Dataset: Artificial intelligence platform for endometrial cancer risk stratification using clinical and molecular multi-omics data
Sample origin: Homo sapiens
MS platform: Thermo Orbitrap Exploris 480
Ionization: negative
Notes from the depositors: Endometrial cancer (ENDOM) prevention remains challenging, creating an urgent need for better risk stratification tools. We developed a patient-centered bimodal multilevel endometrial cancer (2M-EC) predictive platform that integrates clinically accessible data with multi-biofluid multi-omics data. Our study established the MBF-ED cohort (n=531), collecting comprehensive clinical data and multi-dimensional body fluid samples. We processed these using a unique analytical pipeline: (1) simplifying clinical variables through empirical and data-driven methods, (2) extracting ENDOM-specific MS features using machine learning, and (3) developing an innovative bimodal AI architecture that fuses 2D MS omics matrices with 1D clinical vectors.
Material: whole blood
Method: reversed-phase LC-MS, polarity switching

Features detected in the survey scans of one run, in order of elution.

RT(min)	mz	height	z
1.38	349.049	7.4e5	-
1.38	162.996	7.0e5	-
1.40	261.029	1.0e6	-
1.40	349.036	7.6e5	-
1.41	229.069	6.5e6	1
1.41	290.101	2.9e6	-
1.41	185.031	1.4e6	-
1.41	257.112	1.1e6	-
1.41	293.050	6.0e5	-
1.42	160.999	1.8e6	-
1.42	280.091	1.1e6	-
1.42	327.055	7.8e5	-
1.42	271.128	7.7e5	-
1.42	88.040	7.4e5	-
1.42	212.021	5.9e5	-
1.43	96.970	5.7e6	-
1.43	279.096	6.1e5	-
1.46	151.026	3.3e6	1
1.46	235.070	9.2e5	-
1.46	265.080	6.7e5	-
1.46	153.067	5.9e5	-
1.47	348.998	7.9e5	-
1.47	155.066	6.3e5	-
1.48	112.052	3.4e6	-
1.48	171.015	1.8e6	-
1.48	313.040	1.1e6	-
1.48	231.036	6.5e5	-
1.51	279.039	3.7e6	1
1.51	283.029	3.6e6	-
1.51	333.094	1.2e6	-
1.51	236.053	8.5e5	-
1.51	325.065	6.3e5	-
1.51	110.025	5.9e5	-
1.53	266.076	1.3e6	-
1.53	285.026	6.4e5	-
1.53	216.071	6.0e5	-
1.54	176.981	2.1e6	-
1.54	680.047	5.9e5	-
1.55	233.078	2.5e6	-
1.55	145.098	2.0e6	-
1.55	178.978	9.3e5	-
1.57	336.037	1.1e6	-
1.57	658.067	9.1e5	-
1.58	78.959	3.3e6	-
1.58	229.069	1.3e6	-
1.59	73.029	4.0e6	-
1.59	91.030	3.7e6	-
1.59	232.028	2.1e6	-
1.59	216.034	1.9e6	-
1.59	173.009	1.6e6	-
1.59	197.068	1.5e6	-
1.59	177.023	1.1e6	-
1.59	290.101	1.1e6	-
1.59	129.019	9.5e5	-
1.59	362.051	9.4e5	-
1.59	187.109	9.0e5	-
1.59	85.029	8.4e5	-
1.59	151.051	8.2e5	-
1.59	219.078	7.4e5	-
1.59	128.072	6.0e5	-
1.60	92.025	6.2e5	-
1.61	292.140	2.4e6	-
1.61	347.003	2.1e6	-
1.61	172.098	9.9e5	-
1.61	241.069	7.5e5	-
1.61	87.045	7.1e5	-
1.61	374.143	6.6e5	-
1.61	248.150	6.2e5	-
1.62	227.054	2.8e6	1
1.62	197.043	1.6e6	-
1.62	253.069	1.0e6	-
1.62	302.101	1.0e6	-
1.62	365.135	9.2e5	-
1.62	200.013	7.6e5	-
1.62	315.050	7.4e5	-
1.62	257.052	7.4e5	-
1.62	172.999	6.6e5	-
1.65	190.051	1.8e6	-
1.65	146.061	8.1e5	-
1.65	207.078	7.9e5	-
1.65	144.045	6.2e5	-
1.66	330.033	6.9e5	-
1.68	115.040	6.0e6	-
1.69	226.976	6.8e5	-
1.70	516.199	2.2e6	1
1.70	341.123	1.6e6	-
1.70	262.049	1.1e6	-
1.70	328.078	1.1e6	-
1.70	182.046	9.1e5	-
1.70	337.032	8.7e5	-
1.70	532.176	8.6e5	-
1.70	509.121	7.0e5	-
1.70	165.069	6.9e5	-
1.70	238.004	6.1e5	-
1.71	322.061	6.5e6	1
1.71	96.970	5.8e6	-
1.71	411.141	4.1e6	1
1.71	351.011	3.3e6	-
1.71	427.119	2.6e6	1
1.71	93.009	2.4e6	-
1.71	282.039	1.5e6	1
1.71	367.106	1.3e6	1
1.71	72.009	1.3e6	-
1.71	522.095	1.3e6	1
1.71	257.078	1.2e6	-
1.71	538.072	1.2e6	1
1.71	493.144	1.2e6	-
1.71	284.030	1.1e6	-
1.71	387.097	1.1e6	1
1.71	256.015	9.8e5	-
1.71	433.135	9.2e5	1
1.71	538.193	8.9e5	-
1.71	284.021	8.4e5	-
1.71	298.017	8.2e5	-
1.71	531.055	7.7e5	1
1.71	332.159	6.5e5	-
1.71	598.202	6.3e5	-
1.71	441.152	6.1e5	-
1.71	293.054	5.9e5	-
1.71	554.046	5.9e5	-
1.72	300.005	5.1e6	1
1.72	329.030	4.8e6	-
1.72	388.086	2.1e6	1
1.72	404.064	1.2e6	1
1.72	249.049	6.3e5	-
1.72	486.066	5.8e5	-
1.73	315.041	6.5e6	1
1.73	215.067	5.4e6	-
1.73	148.953	2.4e6	-
1.73	173.104	1.4e6	-
1.73	255.060	1.2e6	-
1.73	464.072	7.4e5	1
1.73	88.040	6.9e5	-
1.73	336.094	6.3e5	-
1.74	366.984	1.4e6	-
1.74	91.030	6.5e5	-
1.78	340.000	6.2e5	-
1.81	78.959	2.8e6	-
1.81	117.056	2.1e6	-
1.81	417.038	1.1e6	-
1.82	112.052	2.4e6	-
1.82	247.014	1.2e6	-
1.82	348.001	6.1e5	-
1.83	116.929	1.6e6	-
1.84	96.970	5.2e6	-
1.84	344.016	7.6e5	-
1.91	344.038	6.1e5	-
1.92	78.959	2.8e6	-
1.92	112.052	2.3e6	-
1.93	301.026	1.5e6	1
1.95	192.959	1.9e6	1
1.97	78.959	2.5e6	-
1.97	179.014	9.5e5	-
1.97	343.973	9.1e5	-
1.97	181.010	7.4e5	-
2.02	116.928	1.5e6	-
2.02	343.037	1.4e6	-
2.02	94.005	6.5e5	-
2.03	103.040	1.5e6	-
2.05	115.040	2.3e6	-
2.07	112.052	1.7e6	-
2.11	443.996	6.1e5	-
2.11	441.018	5.9e5	-
2.12	116.072	1.1e6	-
2.12	238.989	5.8e5	-
2.14	194.956	7.6e5	-
2.17	165.042	1.2e6	1
2.18	115.040	3.0e6	-
2.18	116.928	1.5e6	-
2.18	219.077	6.6e5	-
2.21	176.039	5.9e5	-
2.23	117.056	4.0e6	-
2.23	103.040	1.3e6	1
2.24	96.970	3.8e6	-
2.26	144.067	1.2e6	-
2.27	359.015	2.5e6	-
2.28	236.992	3.2e6	-
2.30	96.970	3.7e6	-
2.30	116.929	1.6e6	-
2.31	255.045	1.5e6	-
2.33	112.052	1.6e6	-
2.34	360.016	6.6e5	-
2.36	220.996	8.0e5	-
2.43	96.960	5.5e6	-
2.43	103.040	1.2e6	-
2.46	116.928	1.5e6	-
2.52	112.052	1.2e6	-
2.52	116.072	8.8e5	-
2.52	318.995	5.8e5	1
2.53	96.960	5.2e6	-
2.54	116.929	1.7e6	-
2.55	199.059	8.0e5	-
2.56	96.960	4.9e6	-
2.60	103.040	1.2e6	-
2.63	218.006	2.1e6	1
2.68	116.072	8.1e5	-
2.70	374.992	1.9e6	-
2.72	857.847	6.1e5	1
2.72	217.008	5.9e5	-
2.73	174.992	9.7e5	-
2.74	116.072	8.1e5	-
2.75	855.849	1.8e6	1
2.77	96.960	4.1e6	-
2.78	116.972	7.9e5	-
2.79	879.894	1.8e6	-
2.80	103.040	1.2e6	-
2.84	78.959	1.8e6	-
2.84	112.052	8.6e5	-
2.85	116.072	7.3e5	-
2.86	96.960	3.9e6	-
2.86	116.972	7.5e5	-
2.89	96.970	3.1e6	-
2.89	117.056	1.4e6	-
2.90	96.960	3.8e6	-
2.91	78.959	1.7e6	-
2.93	283.957	8.4e5	-
2.98	78.959	1.7e6	-
2.98	381.009	1.2e6	-
2.99	218.103	7.0e5	-
3.00	299.006	2.8e6	-
3.00	463.012	5.8e5	-
3.03	103.040	1.2e6	-
3.07	116.972	8.2e5	-
3.09	461.965	1.7e6	-
3.14	204.981	3.5e6	1
3.18	268.942	6.1e5	-
3.19	78.959	1.6e6	-
3.19	543.969	7.7e5	-
3.21	116.072	7.4e5	-
3.31	116.050	3.6e6	1
3.31	203.078	2.5e6	-
3.31	78.959	1.6e6	-
3.31	284.089	7.5e5	-
3.32	103.040	1.5e6	-
3.32	443.075	1.3e6	-
3.34	116.072	1.0e6	-
3.37	103.040	1.4e6	-
3.41	427.097	6.4e5	1
3.42	307.067	2.4e6	-
3.42	369.005	1.4e6	-
3.42	241.039	7.8e5	-
3.42	346.056	6.8e5	1
3.44	361.072	4.7e6	1
3.44	301.050	2.7e6	1
3.44	315.096	1.4e6	1
3.44	367.089	1.0e6	1
3.44	377.044	8.8e5	-
3.44	74.025	6.2e5	-
3.45	261.041	5.7e6	1
3.45	655.226	4.0e6	1
3.45	345.094	3.5e6	1
3.45	407.172	2.8e6	1
3.45	649.209	2.7e6	1
3.45	204.080	2.7e6	-
3.45	505.140	2.6e6	1
3.45	142.066	2.6e6	1
3.45	451.136	2.5e6	1
3.45	96.970	2.5e6	-
3.45	489.163	1.9e6	1
3.45	288.060	1.8e6	-
3.45	186.056	1.3e6	1
3.45	511.158	1.3e6	1
3.45	323.041	1.2e6	1
3.45	445.127	1.2e6	-
3.45	881.297	1.0e6	1
3.45	487.113	8.7e5	1
3.45	731.212	7.9e5	1
3.45	190.055	7.8e5	-
3.45	665.181	6.3e5	1
3.45	859.302	5.8e5	1
3.46	159.093	2.8e6	1
3.46	208.061	2.5e6	1
3.46	343.984	1.9e6	-
3.46	633.231	1.6e6	1
3.46	570.066	1.5e6	1
3.46	581.199	1.2e6	1
3.46	875.280	1.2e6	1
3.46	587.143	1.1e6	1
3.46	129.049	6.4e5	-
3.46	521.113	5.9e5	-
3.47	431.114	1.0e6	1
3.47	575.182	8.8e5	1
3.48	129.049	7.3e5	-
3.48	415.136	7.1e5	1
3.52	73.029	1.2e6	-
3.53	310.116	6.8e5	-
3.55	382.100	1.8e6	1
3.55	314.081	6.1e5	-
3.55	326.124	5.7e5	-
3.56	218.997	6.4e5	-
3.57	181.051	6.9e6	1
3.57	96.970	2.3e6	-
3.57	78.959	1.4e6	-
3.58	96.960	2.2e6	-
3.58	241.069	2.0e6	-
3.58	156.103	6.7e5	-
3.59	214.033	4.4e6	-
3.60	195.114	6.9e5	-
3.61	99.009	6.9e5	-
3.62	259.130	1.3e6	1
3.65	96.960	2.2e6	-
3.65	73.029	1.5e6	-
3.65	78.959	1.4e6	-
3.65	99.009	8.4e5	-
3.66	331.060	4.3e6	1
3.66	461.124	8.5e5	1
3.66	496.040	7.1e5	-
3.67	486.304	1.3e6	1
3.68	187.014	1.9e6	1
3.68	271.067	1.5e6	1
3.68	755.384	1.4e6	1
3.68	357.087	1.2e6	1
3.68	369.048	1.1e6	1
3.69	287.045	5.3e6	1
3.69	101.061	2.4e6	1
3.69	85.066	8.9e5	-
3.69	195.052	6.1e5	-
3.70	109.029	1.2e6	-
3.72	96.970	2.2e6	-
3.72	103.040	1.3e6	-
3.73	293.114	1.3e6	1
3.73	73.029	1.2e6	-
3.76	243.171	2.1e6	1
3.77	142.066	1.8e6	-
3.77	313.065	1.3e6	-
3.78	179.057	4.0e6	1
3.78	186.056	1.4e6	1
3.78	103.040	1.3e6	-
3.80	295.043	1.4e6	1
3.81	99.009	4.3e6	1
3.81	265.033	1.9e6	1
3.81	341.019	1.1e6	1
3.81	240.988	8.9e5	1
3.84	188.093	5.9e5	-
3.87	360.136	2.6e6	1
3.87	316.147	2.2e6	1
3.87	420.158	1.1e6	1
3.87	275.107	9.0e5	-
3.89	116.929	3.6e6	-
3.89	138.056	1.6e6	1
3.89	78.959	1.3e6	-
3.89	73.029	1.1e6	-
3.90	243.171	1.7e6	1
3.90	261.124	1.3e6	1
3.90	103.040	1.2e6	-
3.90	295.130	7.4e5	-
3.90	274.039	7.2e5	-
3.91	217.017	1.6e6	1
3.91	134.061	1.0e6	1
3.91	212.002	6.3e5	-
3.92	260.054	1.1e6	1
3.93	87.045	7.6e5	-
3.94	116.928	3.3e6	-
3.96	158.939	7.0e5	-
3.96	268.942	6.5e5	-
3.97	283.029	9.3e5	-
3.97	359.015	6.1e5	-
3.98	96.970	2.0e6	-
3.98	650.791	6.5e5	1
3.99	115.921	1.0e6	-
3.99	174.002	7.0e5	-
3.99	463.012	6.4e5	-
4.00	73.029	8.5e5	-
4.00	190.051	8.0e5	-
4.01	218.997	2.6e6	1
4.02	79.957	1.1e6	-
4.03	145.062	1.7e6	1
4.03	374.992	9.8e5	-
4.03	543.968	8.3e5	1
4.03	379.011	6.1e5	-
4.04	232.975	4.1e6	-
4.04	257.969	2.5e6	1
4.04	299.006	2.5e6	-
4.04	345.107	2.2e6	1
4.04	79.957	1.9e6	-
4.04	368.972	1.9e6	1
4.04	461.965	1.8e6	-
4.04	173.991	1.4e6	-
4.04	381.009	1.1e6	-
4.07	178.055	8.5e5	-
4.08	297.055	9.2e5	-
4.09	236.992	1.5e6	-
4.09	465.990	5.8e5	-
4.10	103.040	1.2e6	-
4.10	107.050	9.0e5	-
4.11	151.040	9.8e5	-
4.11	233.043	9.1e5	1
4.13	214.033	8.6e5	-
4.14	583.273	5.9e5	-
4.15	277.156	6.5e5	1
4.17	93.034	3.7e6	-
4.17	213.074	1.4e6	1
4.17	73.029	9.0e5	-
4.19	203.002	2.7e6	1
4.19	255.089	6.1e5	-
4.20	241.119	2.9e6	1
4.21	159.086	6.5e5	-
4.22	116.929	3.9e6	-
4.22	159.066	7.4e5	-
4.23	641.317	2.2e6	2
